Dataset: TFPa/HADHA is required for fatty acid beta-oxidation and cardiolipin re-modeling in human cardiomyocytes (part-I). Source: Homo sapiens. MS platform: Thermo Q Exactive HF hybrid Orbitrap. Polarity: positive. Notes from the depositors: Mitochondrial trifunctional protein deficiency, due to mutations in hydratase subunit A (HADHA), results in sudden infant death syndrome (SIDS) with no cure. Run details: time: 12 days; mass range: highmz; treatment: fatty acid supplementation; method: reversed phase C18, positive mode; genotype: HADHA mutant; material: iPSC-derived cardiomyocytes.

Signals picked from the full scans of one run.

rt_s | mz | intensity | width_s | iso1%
269 | 1704.0387 | 6.7e4 | 6 | 81
269 | 1658.0587 | 5.7e4 | 4 | -
269 | 1618.5703 | 5.2e4 | 2 | -
269 | 1211.2990 | 5.2e4 | 3 | -
269 | 1637.5484 | 5.1e4 | 3 | -
269 | 1616.5559 | 5.1e4 | 5 | -
269 | 1629.5512 | 4.8e4 | 2 | -
269 | 1707.0378 | 4.8e4 | 4 | -
269 | 1266.7885 | 4.7e4 | 2 | -
269 | 1608.5516 | 4.7e4 | 6 | -
269 | 1667.0044 | 4.6e4 | 3 | -
269 | 1676.5303 | 4.5e4 | 7 | -
269 | 1683.5298 | 4.4e4 | 3 | -
270 | 1549.0350 | 1.2e5 | 3 | 94
270 | 1597.0457 | 1.2e5 | 8 | 86
270 | 1656.1447 | 8.2e4 | 3 | 81
270 | 1503.0582 | 7.5e4 | 3 | 76
270 | 1574.0331 | 7.2e4 | 1 | -
270 | 1557.0789 | 7.1e4 | 4 | -
270 | 1589.0191 | 6.7e4 | 5 | -
270 | 1540.0156 | 6.5e4 | 2 | 148
270 | 1604.5602 | 6.0e4 | 5 | -
270 | 1702.0190 | 5.8e4 | 3 | -
270 | 1273.7783 | 5.5e4 | 5 | 63
270 | 1240.2780 | 5.2e4 | 3 | 127
270 | 1992.8273 | 5.0e4 | 3 | -
270 | 1627.0966 | 2.4e5 | 3 | 74
270 | 1625.0781 | 1.5e5 | 5 | -
270 | 1653.0997 | 1.2e5 | 3 | 88
270 | 1494.0563 | 1.2e5 | 3 | 86
270 | 1631.1194 | 1.1e5 | 2 | 84
270 | 1638.1415 | 5.2e4 | 2 | -
270 | 1547.0257 | 4.6e4 | 3 | 124
270 | 1577.0793 | 2.6e5 | 3 | 83
270 | 1604.1013 | 1.8e5 | 4 | 106
270 | 1527.0555 | 1.5e5 | 3 | -
270 | 1675.0779 | 7.4e4 | 4 | 80
270 | 1525.0313 | 5.7e4 | 2 | 113
270 | 1610.0242 | 5.6e4 | 2 | -
271 | 1802.2125 | 1.5e5 | 3 | 102
271 | 1852.2299 | 8.7e4 | 3 | 106
272 | 1826.2136 | 7.5e4 | 3 | 101
272 | 1651.0908 | 6.6e4 | 4 | -
272 | 1777.1935 | 4.4e4 | 5 | -
272 | 1420.5488 | 4.4e4 | 4 | -
272 | 1828.2285 | 1.4e5 | 2 | 81
272 | 1629.1085 | 9.2e4 | 3 | 69
272 | 1652.0997 | 6.1e4 | 2 | -
272 | 1301.7732 | 5.9e4 | 3 | 66
272 | 1665.0965 | 5.7e4 | 3 | -
272 | 1609.1182 | 4.5e4 | 1 | -
273 | 1698.0916 | 4.4e4 | 3 | 123
273 | 1655.1002 | 6.6e4 | 3 | 54
273 | 1796.1005 | 6.5e4 | 2 | -
273 | 1421.0440 | 5.1e4 | 3 | -
273 | 1225.7167 | 3.5e5 | 3 | -
273 | 1206.7428 | 1.7e5 | 3 | -
273 | 1575.1125 | 1.6e5 | 3 | -
273 | 1548.1053 | 1.5e5 | 4 | 85
273 | 1691.1178 | 1.2e5 | 3 | 98
273 | 1219.7010 | 1.0e5 | 3 | 67
273 | 1610.1224 | 9.6e4 | 2 | 89
273 | 1713.0994 | 7.5e4 | 2 | 87
273 | 1226.8047 | 6.4e4 | 4 | -
273 | 1678.0887 | 5.0e4 | 2 | 65
273 | 1798.1165 | 4.4e4 | 3 | -
273 | 1670.1236 | 6.2e4 | 2 | -
273 | 1986.3126 | 4.7e4 | 2 | -
274 | 1550.1204 | 4.6e5 | 4 | 83
274 | 1226.7176 | 2.3e5 | 3 | 38
274 | 1576.1196 | 8.3e4 | 3 | -
274 | 1677.0922 | 5.4e4 | 3 | -
274 | 1797.1081 | 4.6e4 | 3 | -
274 | 1251.7554 | 5.7e5 | 3 | 73
274 | 1579.0940 | 5.2e5 | 2 | 95
274 | 1557.1141 | 4.8e5 | 2 | 98
274 | 1229.7733 | 2.4e5 | 3 | 71
274 | 1601.0749 | 2.2e5 | 2 | 85
274 | 1574.1188 | 2.1e5 | 3 | -
274 | 1684.0903 | 1.1e5 | 2 | 116
274 | 1978.2789 | 1.0e5 | 2 | 115
274 | 1585.0764 | 8.3e4 | 2 | -
274 | 1706.0702 | 7.4e4 | 1 | 77
274 | 1597.0751 | 7.2e4 | 2 | -
274 | 1967.2807 | 5.5e4 | 1 | -
274 | 1991.2730 | 5.3e4 | 2 | -
274 | 1987.3141 | 4.8e4 | 2 | 68
274 | 1728.0582 | 4.4e4 | 1 | 96
275 | 1527.0580 | 5.7e5 | 2 | 89
275 | 1498.0838 | 4.3e5 | 2 | -
275 | 1572.0736 | 2.8e5 | 2 | 78
275 | 1553.0738 | 2.2e5 | 2 | 102
275 | 1549.0351 | 1.9e5 | 2 | -
275 | 1544.0852 | 1.3e5 | 3 | 63
275 | 1594.0595 | 1.2e5 | 2 | 103
275 | 1616.0417 | 8.2e4 | 1 | -
275 | 1956.2960 | 8.1e4 | 2 | -
275 | 1569.0834 | 7.4e4 | 3 | 122
275 | 1619.0784 | 6.6e4 | 1 | -
275 | 1668.0997 | 5.4e4 | 4 | 157
275 | 1522.0788 | 4.5e5 | 2 | 94
275 | 1534.0876 | 2.3e5 | 2 | -
275 | 1518.0593 | 1.6e5 | 2 | 60
276 | 1475.0904 | 5.7e5 | 3 | -
276 | 1490.0879 | 5.4e5 | 3 | 65
276 | 1442.6093 | 5.2e5 | 5 | 101
276 | 1531.1020 | 4.4e5 | 2 | 97
276 | 1494.0775 | 4.0e5 | 2 | 82
276 | 1885.3250 | 3.2e5 | 2 | -
276 | 1815.8925 | 3.1e5 | 3 | 123
276 | 1441.0712 | 2.9e5 | 3 | -
276 | 1450.0730 | 2.5e5 | 2 | 56
276 | 1472.5946 | 2.2e5 | 2 | -
276 | 1456.6085 | 2.0e5 | 3 | -
276 | 1823.8841 | 1.9e5 | 2 | -
276 | 1616.1494 | 1.1e5 | 2 | -
276 | 1442.0989 | 7.2e5 | 5 | 72
276 | 1805.9024 | 3.5e5 | 4 | 108
276 | 1799.8995 | 1.6e5 | 2 | -
276 | 1814.3829 | 1.5e5 | 5 | -
276 | 1818.8858 | 1.4e5 | 4 | 128
276 | 1897.8431 | 1.2e5 | 6 | -
277 | 1426.1172 | 5.4e5 | 4 | -
277 | 1432.6083 | 3.1e5 | 5 | -
277 | 1794.3963 | 3.0e5 | 4 | 110
277 | 1419.6393 | 2.8e5 | 4 | -
277 | 1779.4081 | 6.9e5 | 4 | -
277 | 1406.8819 | 5.4e5 | 4 | -
277 | 1782.4065 | 5.3e5 | 4 | 82
277 | 1407.4080 | 4.1e5 | 4 | -
277 | 1433.3128 | 3.3e5 | 4 | 94
277 | 1796.9024 | 2.6e5 | 4 | 124
277 | 1776.3990 | 2.5e5 | 4 | 159
277 | 1447.5845 | 2.4e5 | 3 | -
277 | 1788.3989 | 2.4e5 | 3 | 116
277 | 1803.8902 | 2.3e5 | 3 | -
277 | 1792.8930 | 2.3e5 | 5 | -
277 | 1425.1202 | 2.2e5 | 2 | 194
277 | 1790.3870 | 2.0e5 | 4 | -
277 | 1790.8888 | 2.0e5 | 3 | -
277 | 1810.8899 | 2.0e5 | 4 | 136
277 | 1446.0958 | 1.9e5 | 4 | 137
277 | 1820.3890 | 1.7e5 | 4 | -
278 | 1497.1340 | 6.2e5 | 5 | 95
278 | 1777.9048 | 3.6e5 | 4 | -
278 | 1440.1524 | 1.1e5 | 3 | -
278 | 1426.6215 | 4.1e5 | 3 | -
278 | 1796.4032 | 2.7e5 | 4 | 86
278 | 1848.4018 | 2.1e5 | 4 | -
278 | 1804.3971 | 1.9e5 | 4 | -
278 | 1420.1356 | 1.7e5 | 4 | -
279 | 1781.4131 | 6.3e5 | 4 | -
279 | 1424.1522 | 4.8e5 | 3 | -
279 | 1795.9079 | 3.5e5 | 4 | -
279 | 1441.6063 | 3.0e5 | 5 | -
279 | 1434.6054 | 2.6e5 | 4 | 42
279 | 1427.1330 | 1.1e5 | 4 | -
279 | 1803.3882 | 8.9e4 | 4 | -
279 | 1384.0401 | 6.2e5 | 2 | 65
279 | 1443.6181 | 4.6e5 | 4 | 134
279 | 1457.6107 | 3.4e5 | 5 | -
279 | 1806.3929 | 3.2e5 | 3 | 65
279 | 1860.9024 | 1.9e5 | 3 | 107
280 | 1531.1140 | 5.3e5 | 2 | 117
280 | 1586.1034 | 4.1e5 | 3 | 77
280 | 1454.6114 | 3.9e5 | 3 | 125
280 | 1468.6140 | 2.5e5 | 3 | -
280 | 1459.5951 | 2.3e5 | 3 | 109
280 | 1526.1109 | 2.3e5 | 6 | 94
280 | 1452.6057 | 1.6e5 | 3 | -
280 | 1634.0902 | 1.4e5 | 2 | -
281 | 1560.0947 | 4.4e5 | 3 | 77
281 | 1572.1215 | 3.1e5 | 3 | 103
281 | 1524.1028 | 2.6e5 | 4 | -
281 | 1584.0987 | 2.5e5 | 2 | -
281 | 1639.0555 | 2.2e5 | 2 | -
281 | 1494.0426 | 2.2e5 | 2 | -
281 | 1665.0893 | 2.1e5 | 3 | 79
281 | 1487.5686 | 1.8e5 | 3 | -
281 | 1557.1169 | 1.7e5 | 3 | -
281 | 1548.5894 | 1.6e5 | 3 | 95
281 | 1555.0893 | 1.2e5 | 6 | -
281 | 1889.8517 | 8.9e4 | 3 | -
282 | 1450.0853 | 6.3e5 | 4 | 79
282 | 1567.0550 | 5.2e5 | 3 | 105
282 | 1669.1279 | 4.3e5 | 3 | 88
282 | 1462.2935 | 3.8e5 | 2 | 83
282 | 1273.7967 | 3.8e5 | 3 | 76
282 | 1484.5689 | 3.5e5 | 2 | -
282 | 1473.5752 | 3.5e5 | 2 | 165
282 | 1558.1270 | 3.3e5 | 4 | -
282 | 1550.1062 | 3.2e5 | 5 | -
282 | 1498.5826 | 2.9e5 | 2 | -
282 | 1388.0006 | 2.8e5 | 2 | -
282 | 1480.0674 | 2.8e5 | 3 | -
282 | 1693.1197 | 2.7e5 | 4 | -
282 | 1529.0757 | 2.4e5 | 2 | 86
282 | 1233.7831 | 2.4e5 | 3 | 92
282 | 1448.5647 | 2.1e5 | 2 | 72
282 | 1522.5819 | 1.9e5 | 2 | 123
